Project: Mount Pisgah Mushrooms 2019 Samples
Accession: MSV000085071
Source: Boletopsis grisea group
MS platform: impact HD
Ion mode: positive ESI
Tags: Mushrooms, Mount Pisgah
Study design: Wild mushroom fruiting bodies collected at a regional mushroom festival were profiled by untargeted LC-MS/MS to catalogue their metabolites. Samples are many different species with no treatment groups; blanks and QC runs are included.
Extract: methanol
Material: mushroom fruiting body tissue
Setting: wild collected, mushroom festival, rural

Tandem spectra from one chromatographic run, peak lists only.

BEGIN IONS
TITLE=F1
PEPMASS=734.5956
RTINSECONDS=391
144.0791 22
236.1339 144
237.1377 18
454.3483 51
470.3435 15
472.3589 315
473.3625 97
474.3732 89
475.3775 26
480.3648 39
496.3599 26
498.3760 141
499.3791 40
734.5950 999
END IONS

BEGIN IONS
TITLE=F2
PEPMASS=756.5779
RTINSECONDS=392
236.1339 223
480.3643 187
481.3691 33
498.3756 999
499.3789 216
599.5025 110
600.5078 42
669.5064 325
670.5096 149
671.5132 43
682.5398 53
756.5778 235
END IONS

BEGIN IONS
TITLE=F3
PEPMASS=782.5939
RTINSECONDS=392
184.0536 459
393.2919 32
415.2761 56
498.3740 39
599.5038 172
600.5064 58
695.5237 999
696.5259 471
697.5309 122
708.5546 135
709.5613 75
723.5244 32
780.5554 36
782.5941 599
END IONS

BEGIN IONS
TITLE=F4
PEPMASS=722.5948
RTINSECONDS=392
120.9404 68
236.1351 127
263.2223 61
442.3469 65
460.3598 399
461.3631 118
498.3789 131
599.5029 547
600.5073 230
621.4854 295
622.4897 155
719.4648 104
720.5767 79
722.5948 999
END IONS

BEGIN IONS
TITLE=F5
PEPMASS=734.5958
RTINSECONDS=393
144.0788 21
236.1339 148
237.1378 17
454.3480 53
472.3594 329
473.3625 96
474.3746 105
475.3787 27
480.3652 40
496.3603 30
497.3199 18
498.3757 141
499.3790 42
734.5952 999
END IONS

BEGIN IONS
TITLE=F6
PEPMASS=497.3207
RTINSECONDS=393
163.0513 15
357.2310 336
358.2358 80
359.2399 18
465.2903 13
497.3204 999
END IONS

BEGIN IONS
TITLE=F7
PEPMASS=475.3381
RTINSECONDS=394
69.0388 93
81.0400 115
95.0578 66
113.0692 383
125.1106 152
133.0775 146
161.1128 68
172.0951 132
193.1039 132
219.1599 67
236.1351 84
317.2348 999
318.2418 159
319.2509 175
END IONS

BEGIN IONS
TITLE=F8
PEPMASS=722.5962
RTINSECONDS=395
120.9402 70
236.1339 134
263.2231 57
460.3587 372
461.3626 99
498.3766 110
499.3794 49
599.5021 427
600.5057 195
621.4847 224
622.4880 116
719.4630 70
720.4678 59
722.5948 999
END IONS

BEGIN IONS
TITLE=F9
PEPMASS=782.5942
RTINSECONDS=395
184.0540 240
415.2751 63
498.3727 31
599.5040 113
600.5060 42
695.5238 999
696.5272 468
697.5319 108
708.5563 141
709.5579 58
782.5933 673
END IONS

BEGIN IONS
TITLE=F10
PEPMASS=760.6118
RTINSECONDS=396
144.0793 18
236.1342 121
480.3649 97
481.3676 29
498.3761 494
499.3793 151
500.3830 29
599.5027 20
670.5107 30
757.5809 19
760.6115 999
END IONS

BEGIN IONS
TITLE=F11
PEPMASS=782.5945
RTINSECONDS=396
184.0538 166
415.2756 63
498.3767 30
599.4995 88
695.5242 999
696.5267 508
697.5298 117
708.5553 169
709.5598 80
782.5927 685
END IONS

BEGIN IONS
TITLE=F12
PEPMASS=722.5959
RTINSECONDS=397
120.9406 67
236.1344 115
263.2230 61
460.3591 359
461.3629 115
498.3765 148
599.5030 390
600.5052 190
621.4843 245
622.4872 138
719.4644 77
720.4658 49
720.5785 50
722.5942 999
END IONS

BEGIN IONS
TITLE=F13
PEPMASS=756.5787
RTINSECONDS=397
144.0789 33
236.1340 221
480.3642 198
481.3686 45
498.3759 999
499.3796 211
599.5032 80
600.5054 31
669.5071 256
670.5114 127
671.5186 44
682.5410 36
756.5764 175
END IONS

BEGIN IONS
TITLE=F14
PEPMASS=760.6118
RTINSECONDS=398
144.0793 19
236.1339 123
480.3647 96
481.3680 30
498.3759 492
499.3794 156
500.3813 31
670.5107 36
671.5186 16
757.5823 21
760.6115 999
END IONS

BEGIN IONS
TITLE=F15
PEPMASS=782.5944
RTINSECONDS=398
184.0542 77
415.2758 55
599.5040 37
695.5236 999
696.5272 484
697.5321 114
708.5571 140
709.5593 61
782.5933 658
END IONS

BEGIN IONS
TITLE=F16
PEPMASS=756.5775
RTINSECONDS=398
144.0789 31
236.1338 216
480.3647 191
481.3686 42
498.3756 999
499.3794 219
599.5034 64
669.5076 248
670.5110 126
671.5181 43
682.5375 36
756.5785 159
END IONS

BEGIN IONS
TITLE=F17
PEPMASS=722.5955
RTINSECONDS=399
120.9407 45
236.1342 119
442.3459 62
460.3590 413
461.3638 117
498.3757 137
599.5032 365
600.5062 153
621.4857 203
622.4877 110
719.4643 79
720.4657 51
720.5766 50
722.5947 999
END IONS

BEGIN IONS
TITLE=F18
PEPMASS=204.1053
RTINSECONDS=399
84.9987 118
86.0687 31
88.0087 65
90.0283 43
98.0688 543
101.0669 43
102.0284 48
116.0451 119
144.0787 34
158.0960 999
159.1000 38
END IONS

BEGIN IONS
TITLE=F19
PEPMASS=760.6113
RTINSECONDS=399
144.0787 17
236.1340 112
480.3650 92
481.3683 27
498.3757 474
499.3792 146
500.3823 25
599.5032 14
670.5129 19
760.6117 999
END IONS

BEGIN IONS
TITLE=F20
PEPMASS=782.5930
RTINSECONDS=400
184.0545 107
415.2775 59
599.5033 59
695.5239 999
696.5268 459
697.5281 121
708.5566 127
709.5589 67
782.5927 686
END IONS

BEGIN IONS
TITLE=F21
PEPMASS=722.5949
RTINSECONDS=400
236.1336 145
442.3453 55
460.3589 390
461.3625 108
498.3738 121
499.3799 54
599.5022 345
600.5076 164
621.4856 225
622.4896 118
719.4634 75
720.4673 56
720.5771 49
722.5951 999
END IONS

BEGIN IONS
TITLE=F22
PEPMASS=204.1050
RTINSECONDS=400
69.0375 43
85.0002 50
85.0604 54
88.0106 76
98.0684 386
102.0278 101
116.0454 127
116.0789 32
144.0827 50
146.0392 32
158.0730 34
158.0968 999
159.0997 66
END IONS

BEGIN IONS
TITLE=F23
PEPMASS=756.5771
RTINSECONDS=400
236.1337 205
480.3642 189
481.3670 37
498.3756 999
499.3790 203
599.5021 62
669.5079 114
670.5123 56
756.5790 81
END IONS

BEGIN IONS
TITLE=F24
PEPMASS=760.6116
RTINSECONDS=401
144.0786 21
236.1336 123
480.3645 100
481.3685 31
498.3757 505
499.3791 158
500.3817 28
760.6109 999
END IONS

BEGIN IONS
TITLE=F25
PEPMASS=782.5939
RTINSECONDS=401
184.0536 80
415.2748 61
599.5029 58
695.5236 999
696.5269 459
697.5320 103
708.5563 142
709.5585 65
782.5941 658
END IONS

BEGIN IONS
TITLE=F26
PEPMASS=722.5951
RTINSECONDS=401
120.9410 54
236.1331 133
442.3486 50
460.3589 378
461.3623 105
498.3766 147
499.3800 41
599.5019 299
600.5059 132
621.4840 224
622.4880 112
719.4615 63
720.4651 44
722.5938 999
END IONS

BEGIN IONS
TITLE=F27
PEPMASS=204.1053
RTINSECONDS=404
70.0336 93
84.9992 86
88.0111 80
90.0269 34
96.0552 32
98.0681 581
99.0729 36
102.0259 77
116.0450 143
158.0961 999
159.1013 97
END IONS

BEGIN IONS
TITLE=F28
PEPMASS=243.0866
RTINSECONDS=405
159.0576 97
179.0671 84
183.0608 117
187.0563 999
188.0619 107
213.0741 107
214.0460 92
215.0531 170
215.0890 688
225.0759 263
227.0541 79
228.0618 484
229.0659 69
243.0855 766
END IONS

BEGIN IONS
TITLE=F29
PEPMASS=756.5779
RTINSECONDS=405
144.0792 31
236.1341 214
480.3643 182
481.3688 46
498.3760 999
499.3790 216
599.5036 51
669.5071 78
670.5101 34
756.5778 54
END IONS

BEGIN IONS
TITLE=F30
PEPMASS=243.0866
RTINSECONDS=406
159.0586 181
179.0658 86
183.0602 89
187.0567 999
188.0616 90
197.0779 89
213.0733 104
215.0519 218
215.0896 665
225.0745 306
227.0547 116
228.0618 527
229.0648 98
243.0859 874
END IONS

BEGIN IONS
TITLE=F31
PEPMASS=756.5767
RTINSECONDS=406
236.1339 219
480.3651 187
481.3680 39
498.3758 999
499.3798 202
599.5029 45
669.5081 82
670.5107 37
756.5767 55
END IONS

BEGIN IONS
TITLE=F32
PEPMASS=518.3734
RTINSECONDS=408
104.0818 32
151.0889 84
184.0521 150
249.0525 34
305.1207 233
306.1221 36
361.1833 999
362.1890 215
363.1921 42
417.2505 393
418.2538 97
473.3120 153
474.3185 68
475.1014 36
END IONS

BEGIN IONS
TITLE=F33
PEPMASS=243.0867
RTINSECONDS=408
159.0586 112
179.0643 79
187.0561 999
188.0598 110
197.0778 89
213.0736 117
215.0536 172
215.0893 738
216.0940 97
225.0749 315
226.0758 70
227.0541 118
228.0621 543
243.0864 813
END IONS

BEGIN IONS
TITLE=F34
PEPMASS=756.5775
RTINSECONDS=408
144.0792 36
236.1341 202
480.3646 187
481.3673 45
498.3761 999
499.3791 213
575.5019 42
599.5016 41
669.5081 94
670.5112 41
671.5234 32
756.5777 64
END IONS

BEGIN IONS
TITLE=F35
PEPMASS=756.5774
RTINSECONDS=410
236.1340 226
480.3655 190
481.3671 42
498.3758 999
499.3798 217
575.5015 62
599.5026 46
669.5074 98
670.5128 44
671.5212 31
756.5776 60
END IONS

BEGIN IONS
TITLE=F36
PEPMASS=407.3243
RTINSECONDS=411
137.1090 519
157.0790 662
173.1128 816
185.1142 428
195.0983 408
199.1296 768
209.1153 403
223.1320 621
249.1487 730
250.1557 577
251.1641 999
282.1834 409
349.2796 837
375.2946 499
END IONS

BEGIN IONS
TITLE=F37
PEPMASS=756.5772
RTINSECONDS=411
144.0792 37
184.0540 39
236.1340 236
480.3654 195
481.3682 42
498.3759 999
499.3794 208
575.5027 95
599.5017 42
669.5079 103
670.5115 49
671.5207 39
756.5779 66
END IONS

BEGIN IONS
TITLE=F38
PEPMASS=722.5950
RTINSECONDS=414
236.1336 137
442.3480 53
460.3581 373
461.3628 113
462.3661 22
480.3642 40
498.3759 147
499.3787 53
578.5114 33
599.5027 54
600.5048 30
621.4836 55
622.4882 31
722.5944 999
END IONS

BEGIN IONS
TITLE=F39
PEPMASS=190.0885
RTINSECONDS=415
82.0340 44
84.0511 999
103.0242 50
105.0436 96
120.0563 46
130.0300 63
133.0312 46
140.0268 45
142.0626 44
142.1353 115
144.0791 704
149.0485 53
150.0800 52
162.0773 56
END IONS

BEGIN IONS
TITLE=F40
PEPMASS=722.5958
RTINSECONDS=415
144.0786 26
236.1336 147
442.3475 69
460.3588 411
461.3630 111
480.3649 50
498.3764 152
499.3796 52
578.5106 29
599.5042 70
600.5078 26
621.4869 62
622.4889 35
722.5951 999
END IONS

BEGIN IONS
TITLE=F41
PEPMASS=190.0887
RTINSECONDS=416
72.0494 48
82.0345 136
84.0505 861
86.0664 57
94.0356 50
105.0396 49
116.0832 73
142.1364 51
144.0786 999
145.0799 57
148.0645 51
END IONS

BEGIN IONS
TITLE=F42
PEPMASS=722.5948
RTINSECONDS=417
144.0791 24
236.1340 160
442.3477 61
460.3586 422
461.3628 117
480.3656 47
498.3755 162
499.3782 46
599.5030 54
600.5060 30
621.4838 61
622.4880 36
719.4656 25
722.5942 999
END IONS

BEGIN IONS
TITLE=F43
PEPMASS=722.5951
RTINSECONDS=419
144.0786 22
236.1334 139
442.3482 56
460.3590 397
461.3621 119
480.3657 45
498.3754 149
499.3804 46
578.5120 19
599.5023 43
600.5060 26
621.4852 61
622.4879 29
722.5948 999
END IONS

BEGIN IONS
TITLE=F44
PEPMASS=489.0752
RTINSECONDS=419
278.0452 34
289.0400 43
305.0351 30
307.0392 30
323.0455 68
324.0474 103
325.0533 191
367.0682 43
447.0661 219
448.0691 86
449.0617 54
487.3509 139
487.4098 41
489.0741 999
END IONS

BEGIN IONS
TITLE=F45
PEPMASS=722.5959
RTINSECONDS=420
236.1336 128
442.3497 60
460.3590 380
461.3625 118
462.3672 21
480.3649 43
498.3762 145
499.3808 45
599.5035 48
600.5042 22
621.4849 54
622.4880 30
719.4619 23
722.5954 999
END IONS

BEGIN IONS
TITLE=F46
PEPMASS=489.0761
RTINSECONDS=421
107.0577 36
119.0591 42
133.0806 40
305.0311 46
306.0353 54
307.0455 75
323.0499 75
324.0463 244
325.0503 135
447.0652 281
448.0650 120
487.3576 112
487.4034 45
489.0746 999
END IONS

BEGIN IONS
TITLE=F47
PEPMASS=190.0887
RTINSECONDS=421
82.0337 130
84.0510 569
85.0547 44
100.0489 56
105.0439 111
142.1004 49
142.1343 47
144.0787 999
145.0783 57
148.0718 44
END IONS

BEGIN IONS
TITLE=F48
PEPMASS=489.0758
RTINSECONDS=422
305.0335 86
306.0356 72
307.0137 48
307.0451 159
323.0427 112
324.0468 309
325.0533 179
368.0739 46
446.0600 56
447.0622 433
448.0612 78
487.2934 66
487.3582 170
489.0742 999
END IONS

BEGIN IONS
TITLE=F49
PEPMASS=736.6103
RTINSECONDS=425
236.1340 277
456.3636 114
474.3749 701
475.3785 204
478.3497 45
480.3652 47
496.3601 164
497.3633 50
498.3754 143
499.3789 51
575.5018 144
576.5062 73
734.5952 999
736.6098 966
END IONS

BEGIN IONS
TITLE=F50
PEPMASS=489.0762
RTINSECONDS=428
169.0642 63
306.0382 139
307.0407 103
309.0928 59
323.0472 101
324.0465 180
325.0610 186
401.3174 59
445.3210 51
447.0622 390
448.0624 90
471.3054 68
487.3650 145
489.0757 999
END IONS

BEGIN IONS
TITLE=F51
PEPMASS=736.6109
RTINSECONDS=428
236.1339 230
456.3654 105
474.3755 645
475.3787 175
478.3492 37
480.3637 45
496.3606 121
497.3659 38
498.3759 142
499.3793 50
575.5033 151
576.5056 80
734.5959 750
736.6106 999
END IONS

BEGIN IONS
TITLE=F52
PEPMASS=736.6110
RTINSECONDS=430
236.1345 224
456.3653 90
474.3757 581
475.3785 182
478.3506 31
480.3647 45
496.3611 96
497.3640 35
498.3771 135
499.3791 46
575.5032 147
576.5068 76
734.5963 661
736.6111 999
END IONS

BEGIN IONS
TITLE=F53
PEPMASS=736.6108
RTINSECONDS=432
144.0790 33
236.1342 222
456.3655 82
474.3754 566
475.3788 161
476.3836 30
480.3650 39
496.3614 80
498.3756 152
499.3786 54
575.5027 137
576.5059 58
734.5954 561
736.6108 999
END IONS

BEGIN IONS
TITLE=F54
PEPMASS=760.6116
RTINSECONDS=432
236.1343 91
480.3659 84
481.3670 28
498.3759 432
499.3786 128
500.3840 29
575.5029 123
576.5055 54
599.5040 44
601.5187 35
671.5226 84
672.5256 36
758.5930 70
760.6110 999
END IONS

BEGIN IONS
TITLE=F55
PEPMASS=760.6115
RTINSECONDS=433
236.1336 126
480.3656 84
498.3756 484
499.3793 144
500.3825 30
575.5032 122
576.5036 46
599.5035 41
600.5073 30
601.5200 34
671.5206 88
672.5275 42
758.5936 69
760.6108 999
END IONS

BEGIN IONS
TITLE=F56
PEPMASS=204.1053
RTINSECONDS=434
69.0400 48
70.0313 42
74.0285 37
84.9997 76
88.0114 51
90.0267 48
98.0680 543
102.0278 157
118.0379 33
156.1566 38
158.0956 999
160.1002 55
END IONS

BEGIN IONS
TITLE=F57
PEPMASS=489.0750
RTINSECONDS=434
119.0592 113
137.0707 51
289.0396 70
305.0381 48
306.0314 98
307.0436 81
324.0467 338
325.0512 301
447.0612 524
448.0728 103
449.0645 53
487.3114 62
487.3629 136
489.0763 999
END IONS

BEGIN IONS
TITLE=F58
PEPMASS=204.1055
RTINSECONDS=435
70.0322 39
74.0282 32
84.9975 37
88.0104 53
98.0693 369
102.0270 134
116.0456 72
116.0784 42
156.1546 42
158.0956 999
END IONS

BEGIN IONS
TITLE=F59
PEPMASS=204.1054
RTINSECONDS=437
69.0381 48
84.9990 46
86.0670 32
88.0112 85
90.0273 40
98.0688 332
102.0261 54
116.0441 109
116.0803 38
146.0550 31
156.1546 33
158.0958 999
159.0985 83
188.0201 30
END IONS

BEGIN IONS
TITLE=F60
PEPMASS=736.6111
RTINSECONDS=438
144.0787 24
236.1340 167
456.3637 73
474.3748 481
475.3786 138
476.3824 23
480.3647 42
496.3598 47
498.3758 149
499.3784 44
575.5015 98
576.5040 51
734.5951 290
736.6109 999
END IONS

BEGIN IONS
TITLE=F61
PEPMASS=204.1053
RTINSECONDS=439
69.0377 49
84.9988 120
88.0100 65
90.0272 68
98.0685 297
102.0279 143
116.0446 151
156.1524 46
158.0962 999
159.0689 32
159.1025 59
170.0596 45
188.0191 43
END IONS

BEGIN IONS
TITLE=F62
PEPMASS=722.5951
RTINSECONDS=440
144.0789 23
236.1340 144
237.1368 14
442.3476 59
443.3513 16
460.3587 396
461.3624 116
462.3644 20
480.3648 45
481.3667 15
498.3759 150
499.3794 46
621.4850 15
722.5952 999
END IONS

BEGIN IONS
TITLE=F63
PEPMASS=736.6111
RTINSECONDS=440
144.0787 22
236.1341 140
456.3640 56
474.3753 418
475.3782 114
476.3799 19
480.3644 41
496.3618 24
498.3755 139
499.3793 39
575.5015 97
576.5049 46
734.5952 155
736.6107 999
END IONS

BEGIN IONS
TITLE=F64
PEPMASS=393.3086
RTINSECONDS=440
95.0582 62
105.0409 60
109.0731 63
183.0980 83
197.1105 91
211.1329 102
227.1277 82
253.1428 152
254.1469 74
267.1636 93
268.1694 999
269.1725 219
322.0373 122
393.3088 401
END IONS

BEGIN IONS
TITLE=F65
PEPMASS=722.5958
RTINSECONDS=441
144.0793 21
236.1339 159
237.1367 18
442.3474 61
443.3504 16
460.3590 413
461.3630 116
462.3664 22
480.3653 47
481.3672 16
498.3760 160
499.3795 48
722.5955 999
END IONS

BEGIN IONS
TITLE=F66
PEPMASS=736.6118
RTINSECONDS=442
144.0792 17
236.1339 125
237.1390 14
456.3635 52
474.3754 393
475.3787 115
476.3819 22
480.3641 44
498.3765 136
499.3798 46
575.5032 91
576.5063 48
734.5956 79
736.6115 999
END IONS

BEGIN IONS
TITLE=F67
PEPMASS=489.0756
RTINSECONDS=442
119.0562 33
179.0830 36
189.1117 32
267.1551 31
306.0410 47
307.0493 60
309.0652 32
323.0472 150
324.0462 228
325.0522 97
447.0652 425
448.0704 188
487.3551 136
489.0779 999
END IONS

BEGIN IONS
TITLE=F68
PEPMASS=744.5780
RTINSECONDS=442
415.2747 52
461.2005 95
463.2136 37
601.5214 61
602.5188 38
657.5070 999
658.5114 435
659.5177 107
670.5394 152
671.5425 54
741.4462 133
742.4473 62
744.5760 547
END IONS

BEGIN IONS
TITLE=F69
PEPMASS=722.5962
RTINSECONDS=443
144.0791 24
236.1342 159
237.1382 16
442.3480 62
443.3521 17
460.3593 406
461.3622 116
462.3658 20
480.3654 49
481.3703 13
498.3763 157
499.3799 47
621.4856 13
722.5958 999
END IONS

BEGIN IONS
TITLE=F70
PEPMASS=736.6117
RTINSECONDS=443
144.0792 19
236.1345 122
456.3634 56
457.3687 17
474.3750 374
475.3792 121
476.3830 21
480.3639 39
498.3766 139
499.3784 44
575.5028 83
576.5070 45
734.5953 54
736.6117 999
END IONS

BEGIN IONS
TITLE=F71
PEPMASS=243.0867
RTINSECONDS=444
159.0594 120
179.0650 87
183.0604 99
187.0563 999
188.0596 98
197.0789 66
213.0748 91
214.0445 110
215.0531 182
215.0894 624
225.0759 333
227.0546 117
228.0623 537
243.0865 757
END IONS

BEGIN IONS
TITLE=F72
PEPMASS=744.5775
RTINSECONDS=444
415.2734 35
461.1987 63
600.5032 34
601.5184 80
602.5214 39
657.5070 999
658.5113 431
659.5161 100
670.5402 153
671.5495 56
741.4461 102
742.4548 54
744.5773 608
END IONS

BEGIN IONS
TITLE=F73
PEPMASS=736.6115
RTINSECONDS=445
144.0791 22
236.1343 140
456.3636 61
457.3666 17
474.3752 397
475.3796 116
476.3824 22
480.3652 46
498.3759 151
499.3788 50
575.5027 80
576.5061 42
734.5956 51
736.6108 999
END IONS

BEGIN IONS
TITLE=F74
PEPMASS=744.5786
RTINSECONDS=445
393.2898 31
461.2008 75
601.5148 49
657.5063 999
658.5103 436
659.5132 95
670.5381 194
671.5453 77
672.5439 35
741.4456 122
742.4481 61
744.5777 530
END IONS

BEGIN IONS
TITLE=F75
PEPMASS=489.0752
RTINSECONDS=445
169.0624 37
279.0557 41
305.0329 48
306.0368 38
307.0488 76
323.0431 44
324.0508 156
325.0532 130
326.0582 53
365.0952 39
447.0651 331
448.0628 60
487.3572 186
489.0771 999
END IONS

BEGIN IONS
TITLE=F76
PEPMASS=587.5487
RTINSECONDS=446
72.0499 18
85.0700 8
105.0427 114
106.0441 11
118.0604 27
122.0718 39
123.0296 26
124.0150 29
283.2462 11
283.2659 13
291.2137 7
505.3581 10
544.3282 7
587.5468 999
END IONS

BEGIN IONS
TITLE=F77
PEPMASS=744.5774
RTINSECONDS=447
415.2731 59
461.2002 77
463.2122 37
601.5193 73
602.5181 38
641.5148 33
657.5081 999
658.5086 474
659.5130 99
670.5411 174
671.5385 97
741.4460 170
742.4496 101
744.5784 625
END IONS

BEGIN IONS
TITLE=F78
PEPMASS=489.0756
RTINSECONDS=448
118.0572 38
119.0637 44
155.0837 37
160.1205 33
306.0323 55
307.0462 133
323.0408 50
324.0487 155
325.0534 134
447.0638 258
448.0664 131
449.0695 49
487.3504 167
489.0757 999
END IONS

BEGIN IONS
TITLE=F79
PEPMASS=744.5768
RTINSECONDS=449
415.2791 52
461.1973 115
463.2135 34
601.5161 67
657.5081 999
658.5107 488
659.5112 106
670.5432 160
671.5464 47
741.4453 144
742.4499 93
744.5765 563
END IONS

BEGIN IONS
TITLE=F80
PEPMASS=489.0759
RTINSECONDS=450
127.0161 34
195.0802 40
306.0358 76
307.0488 101
320.0853 33
323.0535 40
324.0475 87
325.0505 179
429.0533 35
447.0636 480
448.0706 114
449.0742 42
487.3577 167
489.0763 999
END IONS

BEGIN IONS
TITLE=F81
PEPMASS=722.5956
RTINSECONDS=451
144.0793 19
236.1338 159
237.1368 15
442.3480 62
443.3523 18
460.3591 427
461.3622 115
462.3624 18
480.3649 49
498.3757 149
499.3796 52
621.4858 21
623.5005 20
722.5950 999
END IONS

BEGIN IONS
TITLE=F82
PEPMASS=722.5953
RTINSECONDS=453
144.0780 25
236.1338 153
442.3474 63
443.3513 19
460.3591 371
461.3625 117
462.3656 19
480.3642 45
498.3750 153
499.3797 46
601.5200 17
621.4827 27
623.4988 21
722.5942 999
END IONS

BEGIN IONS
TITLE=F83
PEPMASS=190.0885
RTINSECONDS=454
84.0514 999
103.0284 47
105.0422 165
144.0792 660
145.0829 122
148.0628 73
149.0505 44
149.0833 49
END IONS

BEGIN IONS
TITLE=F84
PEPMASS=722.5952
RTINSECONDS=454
144.0791 20
236.1340 149
237.1383 17
442.3476 57
460.3590 389
461.3623 122
462.3645 21
480.3636 43
498.3752 166
499.3784 43
601.5194 19
621.4838 27
623.5005 22
722.5949 999
END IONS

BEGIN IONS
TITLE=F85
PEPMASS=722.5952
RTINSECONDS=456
236.1340 163
442.3477 60
460.3588 377
461.3629 109
462.3644 20
480.3637 43
498.3759 141
499.3793 43
599.5015 24
601.5224 21
621.4854 33
623.5006 30
719.4593 19
722.5939 999
END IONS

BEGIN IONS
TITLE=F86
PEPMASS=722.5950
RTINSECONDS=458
144.0797 25
236.1337 156
442.3492 55
460.3587 391
461.3611 107
462.3639 19
480.3647 38
498.3757 142
499.3786 46
599.5018 22
601.5145 23
621.4845 38
623.4977 33
722.5939 999
END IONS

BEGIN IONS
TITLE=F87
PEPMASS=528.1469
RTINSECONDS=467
184.9604 61
305.0349 132
306.0344 50
323.0447 999
324.0471 167
325.0653 36
365.0608 136
365.0932 141
366.0581 42
489.0805 67
END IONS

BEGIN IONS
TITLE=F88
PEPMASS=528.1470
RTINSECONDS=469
184.9608 35
305.0347 100
306.0358 45
323.0449 999
324.0470 140
341.0562 30
365.0561 222
365.0952 92
366.0622 70
383.0692 36
489.0720 79
END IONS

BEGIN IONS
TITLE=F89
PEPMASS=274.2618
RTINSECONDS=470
88.0459 44
102.0626 54
105.0427 70
106.0580 142
156.9610 38
184.1887 39
212.2258 59
230.2372 50
254.2336 117
256.2495 257
257.2545 41
272.1438 38
272.3045 43
274.2621 999
END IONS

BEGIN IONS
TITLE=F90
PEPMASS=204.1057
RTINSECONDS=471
70.0328 111
84.9987 71
88.0093 85
90.0286 53
91.0264 49
98.0681 504
102.0276 67
116.0455 82
144.0592 49
156.1522 55
158.0959 999
159.0677 52
170.0613 55
188.0224 96
END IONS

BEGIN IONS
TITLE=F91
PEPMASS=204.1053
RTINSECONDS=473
69.0390 34
84.0505 48
84.9984 68
88.0107 58
98.0686 420
102.0284 63
116.0472 78
133.9464 35
156.1517 32
158.0954 999
159.1003 46
160.0988 32
170.0658 33
188.0216 53
END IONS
